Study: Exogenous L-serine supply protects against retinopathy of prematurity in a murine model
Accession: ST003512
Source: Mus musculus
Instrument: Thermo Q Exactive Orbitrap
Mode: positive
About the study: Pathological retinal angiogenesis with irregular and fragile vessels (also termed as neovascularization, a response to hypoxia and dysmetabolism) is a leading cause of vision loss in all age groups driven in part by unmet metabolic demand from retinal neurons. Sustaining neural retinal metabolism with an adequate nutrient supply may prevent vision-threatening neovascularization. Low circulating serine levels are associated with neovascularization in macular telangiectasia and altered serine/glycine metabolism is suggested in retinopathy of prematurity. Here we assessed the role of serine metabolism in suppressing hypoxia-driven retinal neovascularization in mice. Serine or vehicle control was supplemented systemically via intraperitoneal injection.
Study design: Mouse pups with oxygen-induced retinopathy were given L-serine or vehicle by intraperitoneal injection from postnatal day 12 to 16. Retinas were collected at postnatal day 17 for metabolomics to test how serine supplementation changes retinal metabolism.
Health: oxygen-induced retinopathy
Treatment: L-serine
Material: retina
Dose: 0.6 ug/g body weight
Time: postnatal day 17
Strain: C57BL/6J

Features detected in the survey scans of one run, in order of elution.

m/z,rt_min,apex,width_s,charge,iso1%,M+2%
247.108,17.34,3.4e4,129,-,-,-
102.128,17.39,8.4e4,95,-,-,-
144.950,17.39,2.8e4,13,-,-,-
117.102,17.39,2.5e4,156,-,-,-
188.115,17.41,1.1e5,12,2,17,-
375.223,17.41,7.4e4,11,1,16,-
103.955,17.43,1.1e5,13,-,-,-
87.092,17.46,2.9e4,68,-,-,-
105.954,17.48,4.4e4,172,-,-,-
263.082,17.50,4.8e4,71,-,-,-
164.073,17.53,3.8e4,29,-,-,-
142.948,17.67,3.8e4,284,-,-,-
103.955,17.71,9.9e4,32,-,-,-
164.128,17.87,3.4e4,18,-,-,-
144.950,17.92,2.6e4,14,-,-,-
74.072,17.94,8.0e4,19,-,-,-
104.087,17.99,5.9e4,7,-,-,-
104.126,17.99,3.6e4,6,-,-,-
123.055,18.01,1.3e5,22,1,5,-
255.096,18.01,5.8e4,25,-,-,-
105.104,18.08,1.3e5,7,-,-,-
220.925,18.19,5.0e4,276,-,-,-
96.958,18.19,2.9e4,58,-,-,-
88.460,18.19,2.9e4,17,-,-,-
574.818,18.19,2.6e4,9,-,-,-
298.902,18.21,2.5e4,27,-,-,-
221.879,18.23,2.9e4,26,-,-,-
353.843,18.23,2.9e4,27,-,-,-
303.215,18.23,2.6e4,14,-,-,-
206.120,18.23,2.6e4,28,-,-,-
364.268,18.23,2.6e4,27,-,-,-
84.688,18.25,4.6e4,23,-,-,-
78.360,18.25,4.3e4,4,-,-,-
349.073,18.25,3.3e4,193,-,-,-
462.158,18.25,2.6e4,24,-,-,-
133.999,18.25,2.6e4,27,-,-,-
157.262,18.27,2.8e4,18,-,-,-
69.894,18.27,2.7e4,10,-,-,-
224.130,18.29,8.2e4,29,-,-,-
297.021,18.29,5.3e4,132,-,-,-
164.929,18.29,2.8e4,14,-,-,-
133.998,18.29,2.5e4,26,-,-,-
473.100,18.31,7.7e4,9,-,-,-
237.910,18.31,5.2e4,162,-,-,-
78.358,18.31,4.3e4,12,-,-,-
451.118,18.34,7.1e4,10,-,-,-
103.812,18.34,5.8e4,22,-,-,-
104.403,18.34,5.2e4,18,-,-,-
84.687,18.34,4.1e4,14,-,-,-
115.540,18.34,2.9e4,18,-,-,-
221.881,18.34,2.8e4,14,-,-,-
265.111,18.36,8.8e4,40,-,-,-
122.071,18.36,4.2e4,51,-,-,-
69.894,18.36,3.7e4,9,-,-,-
104.400,18.36,2.7e4,17,-,-,-
78.328,18.36,2.5e4,22,-,-,-
147.010,18.38,6.7e4,49,-,-,-
199.008,18.38,5.6e4,304,-,-,-
182.084,18.38,4.6e4,27,-,-,-
78.359,18.38,4.6e4,15,-,-,-
84.687,18.38,4.3e4,8,-,-,-
88.460,18.38,4.3e4,19,-,-,-
100.647,18.38,3.5e4,24,-,-,-
629.054,18.38,2.6e4,26,-,-,-
462.165,18.38,2.6e4,35,-,-,-
105.954,18.40,7.3e4,49,-,-,-
69.894,18.40,2.9e4,22,-,-,-
104.118,18.42,6.6e4,18,-,-,-
240.000,18.46,2.6e4,169,-,-,-
291.070,18.49,2.6e4,30,-,-,-
221.881,18.49,2.6e4,11,-,-,-
281.047,18.51,1.1e5,168,-,-,-
316.978,18.51,2.8e4,150,-,-,-
152.091,18.53,4.0e4,111,-,-,-
145.108,18.55,2.6e4,13,-,-,-
123.040,18.59,3.5e4,206,-,-,-
235.060,18.59,3.4e4,136,-,-,-
198.943,18.59,3.1e4,168,-,-,-
104.089,18.63,2.9e5,9,-,-,-
337.898,18.77,8.6e4,12,-,-,-
221.149,18.77,4.9e4,13,-,-,-
342.853,18.77,2.7e4,15,-,-,-
104.071,18.81,6.5e4,7,-,-,-
103.955,18.83,7.9e4,8,-,-,-
104.088,18.85,1.9e5,8,-,-,-
114.066,18.88,3.1e5,16,-,-,-
104.088,18.92,2.2e5,11,-,-,-
126.102,18.94,3.1e5,39,1,6,-
138.058,18.94,5.5e4,220,-,-,-
109.076,18.97,1.7e5,41,1,7,-
103.955,19.01,6.2e4,36,-,-,-
118.086,19.10,7.8e4,53,-,-,-
104.126,19.13,1.3e5,11,-,-,-
104.088,19.13,1.3e5,11,1,4,-
97.992,19.15,1.5e5,299,-,-,-
104.126,19.22,1.3e5,12,-,-,-
104.071,19.26,9.9e4,32,-,-,-
120.102,19.33,1.4e5,37,-,-,-
104.088,19.43,8.3e4,6,-,-,-
205.154,19.43,6.1e4,51,1,14,-
104.087,19.56,5.6e4,14,-,-,-
104.126,19.61,6.8e4,14,-,-,-
103.955,19.65,6.1e4,14,-,-,-
86.083,19.65,4.4e4,8,-,-,-
86.111,19.68,6.5e4,10,-,-,-
86.082,19.74,6.8e4,15,-,-,-
103.955,19.79,6.4e4,11,-,-,-
239.000,19.81,2.3e5,269,-,-,-
86.111,19.81,7.2e4,16,-,-,-
263.037,19.81,5.2e4,208,-,-,-
116.082,19.93,3.6e4,26,-,-,-
104.088,19.93,3.6e4,15,-,-,-
86.082,19.95,7.0e4,19,-,-,-
104.127,19.95,2.9e4,47,-,-,-
104.071,19.97,1.2e5,137,1,4,-
120.047,20.04,7.9e4,284,-,-,-
254.974,20.04,3.7e4,203,-,-,-
103.955,20.07,5.9e4,14,-,-,-
86.112,20.09,5.5e4,31,-,-,-
103.955,20.20,6.1e4,11,-,-,-
139.018,20.23,8.5e4,456,-,-,-
266.159,20.23,5.6e4,17,1,12,-
115.087,20.44,2.9e5,23,1,4,-
76.076,20.44,6.1e4,32,-,-,-
70.066,20.49,1.8e5,25,1,4,-
103.955,20.51,7.3e4,24,-,-,-
155.079,20.51,4.1e4,27,-,-,-
138.058,20.79,5.4e4,68,-,-,-
105.954,20.79,3.6e4,80,-,-,-
103.955,20.81,7.6e4,14,-,-,-
189.134,20.83,1.4e5,25,1,7,-
95.061,20.95,4.9e4,40,-,-,-
112.087,20.97,8.6e4,37,-,-,-
105.954,21.06,3.9e4,17,-,-,-
307.027,21.08,2.6e4,60,-,-,-
160.180,21.11,1.2e5,327,-,-,-
230.053,21.11,2.7e4,67,-,-,-
301.151,21.11,2.7e4,19,-,-,-
103.955,21.15,7.8e4,15,-,-,-
202.921,21.31,4.0e4,54,-,-,-
218.936,21.31,2.9e4,66,-,-,-
103.955,21.41,8.3e4,11,-,-,-
164.930,21.41,4.1e4,54,-,-,-
242.972,21.41,3.3e4,64,-,-,-
274.909,21.43,6.1e4,37,-,-,-
168.946,21.45,5.5e4,42,-,-,-
175.118,21.45,5.4e4,277,-,-,-
278.902,21.45,3.0e4,66,-,-,-
300.884,21.45,2.7e4,50,-,-,-
234.917,21.48,1.1e5,40,-,-,-
162.929,21.48,3.0e4,60,-,-,-
340.881,21.48,2.9e4,32,-,-,-
191.138,21.55,1.1e5,15,1,7,-
103.955,21.55,7.5e4,7,-,-,-
175.144,21.59,5.3e4,66,-,-,-
290.883,21.59,4.5e4,13,-,-,-
250.891,21.62,6.6e4,17,-,-,-
184.919,21.62,4.2e4,10,-,-,-
105.954,21.62,3.4e4,22,-,-,-
306.857,21.64,4.3e4,8,-,-,-
146.925,21.64,3.5e4,11,-,-,-
372.829,21.64,2.6e4,7,-,-,-
266.865,21.66,7.3e4,8,-,-,-
322.831,21.66,4.6e4,8,-,-,-
103.955,21.73,9.9e4,23,-,-,-
314.786,21.78,1.5e5,13,-,-,-
354.779,21.78,8.1e4,20,-,-,-
138.919,21.78,6.1e4,143,-,-,-
370.753,21.78,5.8e4,9,-,-,-
316.785,21.78,5.7e4,13,-,-,-
436.724,21.78,4.5e4,13,-,-,-
276.831,21.78,3.8e4,19,-,-,-
356.777,21.78,3.1e4,23,-,-,-
376.787,21.78,2.9e4,11,-,-,-
398.768,21.78,2.6e4,20,-,-,-
232.841,21.87,6.4e4,19,-,-,-
180.871,21.92,5.3e4,19,-,-,-
105.954,21.95,4.2e4,25,-,-,-
94.946,21.95,3.4e4,23,-,-,-
176.917,21.95,3.3e4,18,-,-,-
160.937,21.97,1.2e5,14,-,-,-
218.865,21.97,8.5e4,15,-,-,-
420.750,21.97,5.4e4,16,-,-,-
284.837,22.00,2.3e5,27,-,-,-
460.743,22.00,4.4e4,14,-,-,-
446.767,22.03,2.9e4,19,-,-,-
375.213,22.03,2.6e4,34,-,-,-
444.795,22.03,2.5e4,12,-,-,-
240.885,22.05,1.2e5,18,-,-,-
406.775,22.05,4.4e4,24,-,-,-
243.157,22.05,4.0e4,19,-,-,-
78.969,22.05,3.9e4,15,-,-,-
244.883,22.05,3.3e4,18,-,-,-
334.873,22.07,2.9e5,12,-,-,-
428.795,22.07,2.4e5,16,-,-,-
144.958,22.07,2.3e5,12,-,-,-
144.895,22.07,2.2e5,10,-,-,-
308.855,22.07,2.2e5,16,-,-,-
128.926,22.07,2.1e5,9,-,-,-
128.979,22.07,2.0e5,7,-,-,-
